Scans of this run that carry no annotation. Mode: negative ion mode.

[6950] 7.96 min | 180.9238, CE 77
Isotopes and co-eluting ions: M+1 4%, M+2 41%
41.0146 13
59.0139 4
68.0017 5
80.9178 3
83.0252 100
92.9776 5
112.9227 14
180.9231 21

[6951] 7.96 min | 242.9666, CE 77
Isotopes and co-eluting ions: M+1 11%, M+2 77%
59.0139 100
69.8997 3
142.8966 3

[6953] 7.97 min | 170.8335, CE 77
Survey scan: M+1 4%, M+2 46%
53.0517 1
66.9758 1
170.8335 100

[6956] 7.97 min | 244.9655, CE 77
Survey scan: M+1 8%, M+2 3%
59.0139 100
68.9742 5
119.8815 5
146.9090 8

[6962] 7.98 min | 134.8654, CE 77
134.8305 1
134.8380 1
134.8656 100
134.8873 1
134.8923 1
134.9091 1

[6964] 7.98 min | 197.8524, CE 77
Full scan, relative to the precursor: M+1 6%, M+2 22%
45.9937 4
61.9885 100
197.8527 4

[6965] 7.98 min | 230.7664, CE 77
132.8681 100
230.7663 8

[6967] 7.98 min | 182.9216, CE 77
59.0140 10
83.0253 100
114.9209 7
163.9617 3
182.9214 20

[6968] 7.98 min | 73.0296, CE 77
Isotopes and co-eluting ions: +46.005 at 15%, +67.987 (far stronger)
43.5209 11
73.0296 100

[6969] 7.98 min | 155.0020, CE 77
40.7354 90
49.5863 91
51.6949 95
53.4445 89
75.9824 100
77.0235 79
80.3202 84
80.7180 89

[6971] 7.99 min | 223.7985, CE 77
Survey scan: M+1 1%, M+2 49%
123.9023 100
125.9000 95
223.7985 34

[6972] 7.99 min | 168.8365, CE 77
43.6041 2
44.0853 2
44.8660 2
45.1147 2
55.5338 2
61.0264 2
64.8418 2
69.0094 3
72.4885 2
87.2596 2
89.4744 2
168.8365 100

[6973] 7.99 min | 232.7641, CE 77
59.0138 7
132.8680 75
134.8655 100
232.7640 11

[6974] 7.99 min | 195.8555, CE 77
45.9936 4
61.9885 100
195.8570 3

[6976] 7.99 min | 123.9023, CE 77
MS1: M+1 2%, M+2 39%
92.2594 2
94.0300 2
123.9023 100

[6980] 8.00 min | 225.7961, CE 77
123.9023 26
125.9000 100
127.8975 26
225.7962 25

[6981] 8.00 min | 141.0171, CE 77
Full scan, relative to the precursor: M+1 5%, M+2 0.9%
59.0140 100

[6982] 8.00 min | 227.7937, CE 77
125.9000 100
127.8976 93
183.4128 4
227.7935 32

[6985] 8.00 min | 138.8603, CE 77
50.2726 4
74.9355 4
77.5340 4
138.8604 100

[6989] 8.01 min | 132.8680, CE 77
132.8411 1
132.8681 100

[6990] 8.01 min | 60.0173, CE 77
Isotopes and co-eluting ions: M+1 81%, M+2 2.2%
60.0173 100

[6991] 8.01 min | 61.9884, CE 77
45.9935 7
61.9885 100

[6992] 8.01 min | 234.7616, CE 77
59.0139 22
131.9726 3
132.8681 18
134.8656 100
136.8631 46
234.7623 9

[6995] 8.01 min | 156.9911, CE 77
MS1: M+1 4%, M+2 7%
59.0139 100
112.9228 30
123.7588 4
150.6374 4

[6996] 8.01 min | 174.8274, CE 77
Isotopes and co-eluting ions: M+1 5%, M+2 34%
49.6970 4
56.7230 4
64.6278 5
69.8596 4
80.2002 4
149.8684 4
172.3745 4
174.8289 100

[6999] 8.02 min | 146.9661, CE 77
45.9934 4
61.9885 100

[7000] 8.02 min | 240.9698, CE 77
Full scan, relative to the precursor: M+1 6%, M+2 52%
59.0139 100
116.9350 3

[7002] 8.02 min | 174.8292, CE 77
59.0141 6
66.5079 4
146.4295 5
174.8287 100

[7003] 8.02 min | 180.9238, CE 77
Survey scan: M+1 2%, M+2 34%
41.0146 14
59.0142 4
83.0252 100
92.9774 4
98.1102 3
112.9230 11
136.9669 4
180.9239 18

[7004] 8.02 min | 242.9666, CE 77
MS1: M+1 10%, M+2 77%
59.0139 100
105.6479 4
159.0547 4

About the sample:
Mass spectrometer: Thermo Orbitrap Exploris 240
Run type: blank
Sample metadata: material: Bacterial cells
Project: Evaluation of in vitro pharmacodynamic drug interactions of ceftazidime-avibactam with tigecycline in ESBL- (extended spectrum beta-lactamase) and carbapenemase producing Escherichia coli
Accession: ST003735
